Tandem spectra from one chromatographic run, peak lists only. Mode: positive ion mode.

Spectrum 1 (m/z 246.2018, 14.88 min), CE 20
88.0753:74
228.1944:100

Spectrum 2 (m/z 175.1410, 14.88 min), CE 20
84.0808:100
130.0858:35

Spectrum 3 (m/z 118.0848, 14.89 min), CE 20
118.0876:100

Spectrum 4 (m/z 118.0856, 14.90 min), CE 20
118.0863:100

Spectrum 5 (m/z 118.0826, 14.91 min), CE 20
118.0865:100

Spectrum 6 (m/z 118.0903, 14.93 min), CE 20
118.0863:100

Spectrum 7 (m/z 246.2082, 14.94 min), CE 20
246.2063:100

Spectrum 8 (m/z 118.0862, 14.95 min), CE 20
118.0865:100

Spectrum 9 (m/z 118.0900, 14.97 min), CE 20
118.0864:100

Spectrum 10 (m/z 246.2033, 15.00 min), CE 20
88.0765:17
246.2055:100

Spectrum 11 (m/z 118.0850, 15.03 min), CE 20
118.0863:100

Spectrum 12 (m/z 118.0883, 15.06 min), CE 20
118.0866:100

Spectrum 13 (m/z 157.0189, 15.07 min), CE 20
82.0524:12
83.0606:24
98.9752:19
110.0714:100

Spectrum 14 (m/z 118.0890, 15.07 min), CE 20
118.0868:100

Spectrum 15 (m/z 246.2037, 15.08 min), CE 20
246.2057:100

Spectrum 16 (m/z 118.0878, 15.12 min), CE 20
118.0866:100

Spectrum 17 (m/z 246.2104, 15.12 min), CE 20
88.0761:100

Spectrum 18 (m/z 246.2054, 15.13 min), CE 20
246.2040:100

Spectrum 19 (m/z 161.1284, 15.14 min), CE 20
84.0813:100

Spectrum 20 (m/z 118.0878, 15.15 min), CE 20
118.0859:100

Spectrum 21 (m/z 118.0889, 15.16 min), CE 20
118.0860:100

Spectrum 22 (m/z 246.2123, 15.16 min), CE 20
246.2054:100

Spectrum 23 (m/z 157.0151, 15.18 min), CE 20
83.0605:17
95.0606:14
98.9757:20
110.0717:100

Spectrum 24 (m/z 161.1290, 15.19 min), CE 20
84.0809:100

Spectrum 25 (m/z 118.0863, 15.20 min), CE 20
118.0867:100

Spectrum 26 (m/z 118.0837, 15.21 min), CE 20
118.0861:100

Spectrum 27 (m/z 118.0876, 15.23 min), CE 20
118.0866:100

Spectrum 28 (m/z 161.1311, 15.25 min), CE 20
84.0807:100
98.0971:15
130.0867:35

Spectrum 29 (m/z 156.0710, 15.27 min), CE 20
83.0611:17
98.9760:16
110.0716:100

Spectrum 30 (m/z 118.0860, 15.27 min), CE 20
118.0865:100

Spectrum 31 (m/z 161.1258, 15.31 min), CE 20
84.0809:100
98.0965:8
130.0856:26
161.1293:10

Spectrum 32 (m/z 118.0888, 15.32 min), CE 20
118.0865:100

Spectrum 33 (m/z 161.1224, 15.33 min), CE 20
84.0808:100
85.0839:6
98.0970:8
130.0860:23

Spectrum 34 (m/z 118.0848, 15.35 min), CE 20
118.0860:100

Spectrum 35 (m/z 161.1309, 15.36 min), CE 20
84.0810:100
98.0967:11
130.0857:29
161.1284:10

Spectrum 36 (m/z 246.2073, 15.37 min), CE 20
88.0762:25
246.2057:100

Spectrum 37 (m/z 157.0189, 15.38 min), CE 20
82.0524:10
83.0600:15
93.0443:19
98.9754:20
110.0715:100

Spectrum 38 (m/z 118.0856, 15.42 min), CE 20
118.0863:100

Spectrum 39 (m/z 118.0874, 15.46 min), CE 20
118.0870:100

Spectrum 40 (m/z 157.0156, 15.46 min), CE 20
83.0608:17
98.9758:36
110.0715:100
116.9863:14

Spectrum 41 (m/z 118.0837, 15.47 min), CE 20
118.0868:100

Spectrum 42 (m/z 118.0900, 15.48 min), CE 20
118.0866:100

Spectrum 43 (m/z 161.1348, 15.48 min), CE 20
84.0808:100
130.0862:25

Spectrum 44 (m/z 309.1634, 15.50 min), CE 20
84.0807:100

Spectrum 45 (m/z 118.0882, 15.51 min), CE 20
118.0863:100

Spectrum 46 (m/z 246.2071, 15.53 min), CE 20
246.2057:100

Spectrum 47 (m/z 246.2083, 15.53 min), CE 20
246.2074:100

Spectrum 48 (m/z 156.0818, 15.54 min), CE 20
83.0608:15
98.9758:17
110.0715:100

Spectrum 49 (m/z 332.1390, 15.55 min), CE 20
332.1400:100

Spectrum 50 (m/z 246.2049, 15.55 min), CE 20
88.0758:30
246.2047:100

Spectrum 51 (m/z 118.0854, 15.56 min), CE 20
118.0864:100

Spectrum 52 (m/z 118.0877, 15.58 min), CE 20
118.0867:100

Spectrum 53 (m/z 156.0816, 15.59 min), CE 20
98.9760:34
110.0714:100

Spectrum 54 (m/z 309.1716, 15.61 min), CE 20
84.0809:100

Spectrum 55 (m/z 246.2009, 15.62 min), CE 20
246.2059:100

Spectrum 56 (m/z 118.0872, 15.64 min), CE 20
118.0864:100

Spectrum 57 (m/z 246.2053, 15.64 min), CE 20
246.2055:100

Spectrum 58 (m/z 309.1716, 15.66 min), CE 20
84.0807:100
128.0712:58
273.1428:68
291.1533:52

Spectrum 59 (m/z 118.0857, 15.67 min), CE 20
118.0865:100

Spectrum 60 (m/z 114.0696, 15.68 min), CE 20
70.0661:100

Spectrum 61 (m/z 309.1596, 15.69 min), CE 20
84.0812:100
128.0710:56
225.1235:35
273.1440:39

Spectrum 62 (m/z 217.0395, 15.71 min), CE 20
98.9753:100
116.9865:43

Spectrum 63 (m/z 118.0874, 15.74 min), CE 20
118.0866:100

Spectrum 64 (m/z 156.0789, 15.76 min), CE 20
98.9754:24
110.0712:100

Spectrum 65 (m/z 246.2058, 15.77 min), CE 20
246.2056:100

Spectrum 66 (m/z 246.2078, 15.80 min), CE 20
88.0758:34
246.2060:100

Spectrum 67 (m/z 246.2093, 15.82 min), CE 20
246.2056:100

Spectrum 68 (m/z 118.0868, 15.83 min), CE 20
118.0864:100

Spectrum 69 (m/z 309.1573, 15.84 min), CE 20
84.0812:100
128.0706:60
130.0860:57
225.1221:50
273.1448:64

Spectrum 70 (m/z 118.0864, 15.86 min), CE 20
118.0865:100

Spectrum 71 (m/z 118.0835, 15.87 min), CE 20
118.0862:100

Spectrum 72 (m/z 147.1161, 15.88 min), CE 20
84.0803:100

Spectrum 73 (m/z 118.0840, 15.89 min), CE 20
118.0858:100

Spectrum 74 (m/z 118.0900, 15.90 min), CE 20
118.0856:100

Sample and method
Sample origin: Homo sapiens
Acquired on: Bruker Impact II QqTOF
Clinical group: compensated NAFLD-related cirrhosis
Method: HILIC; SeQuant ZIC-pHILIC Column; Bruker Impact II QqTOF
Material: serum
This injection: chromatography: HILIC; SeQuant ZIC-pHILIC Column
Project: Cirrhosis-related metabolomics study
